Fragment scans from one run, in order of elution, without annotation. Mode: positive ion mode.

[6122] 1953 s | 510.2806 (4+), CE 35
501.9617 4
598.8354 9
630.5741 11
631.2625 3
636.6281 100
796.4529 7

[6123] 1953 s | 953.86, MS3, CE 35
697.0280 13
739.4197 7
752.5594 5
778.3616 9
782.0992 5
786.9880 16
787.7859 32
796.2515 100
852.6077 10
939.8107 10

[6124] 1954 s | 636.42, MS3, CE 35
316.1936 43
525.3827 33
531.0579 100
562.9684 10
569.0089 24
570.3800 16
585.0703 10
587.2610 10
624.6349 13
627.0610 35

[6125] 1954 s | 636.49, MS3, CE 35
202.8659 17
316.1093 28
525.5170 8
531.3223 100
555.6942 6
562.7720 11
569.1561 61
620.8724 19
625.1887 8
627.0217 41

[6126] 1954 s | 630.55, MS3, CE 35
203.0918 12
316.4305 18
427.6185 13
525.1160 100
554.1369 49
569.8936 67
593.1618 28
614.4529 24
615.6141 11
620.8022 31

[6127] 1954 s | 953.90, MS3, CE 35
697.3257 13
739.1729 10
781.9942 8
786.9612 16
787.8323 24
796.1199 100
796.8056 57
798.5941 9
844.2803 9
897.1309 9

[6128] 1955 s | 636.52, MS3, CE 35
311.3726 7
316.3940 21
525.1561 14
525.8576 8
531.2756 100
556.4429 7
561.2762 8
569.0259 34
620.8566 64
626.9616 33

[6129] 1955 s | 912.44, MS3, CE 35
397.2819 4
674.1965 5
748.1611 3
779.1688 3
784.6880 7
796.5268 100
799.3314 14
814.4555 80
841.5317 4
894.5158 93

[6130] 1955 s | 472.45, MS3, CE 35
173.1431 41
201.0858 24
202.1844 6
209.0726 8
321.3675 6
372.3611 96
433.9909 9
448.5382 7
463.3160 100
463.9212 9

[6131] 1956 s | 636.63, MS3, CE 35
203.0270 12
316.0944 32
317.2520 9
531.4274 100
569.1273 64
598.7763 10
620.9603 12
621.8829 13
624.5306 10
627.0821 57

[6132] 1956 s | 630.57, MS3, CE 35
203.2124 15
271.0771 26
519.4495 24
540.8107 23
562.8395 71
564.3495 19
569.6913 84
587.9085 16
592.8194 24
621.3697 100

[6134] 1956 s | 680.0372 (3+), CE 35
630.3819 33
636.4169 69
796.3173 67
798.2542 82
853.8130 29
862.4006 45
897.3049 49
953.8358 100
954.8303 47
1951.5421 37

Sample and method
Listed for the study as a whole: food metagenome, blank sample
Acquired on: LTQ-FT (Thermo Fisher Scientific)
Sample: organism: food metagenome; food: Yogurt
Study: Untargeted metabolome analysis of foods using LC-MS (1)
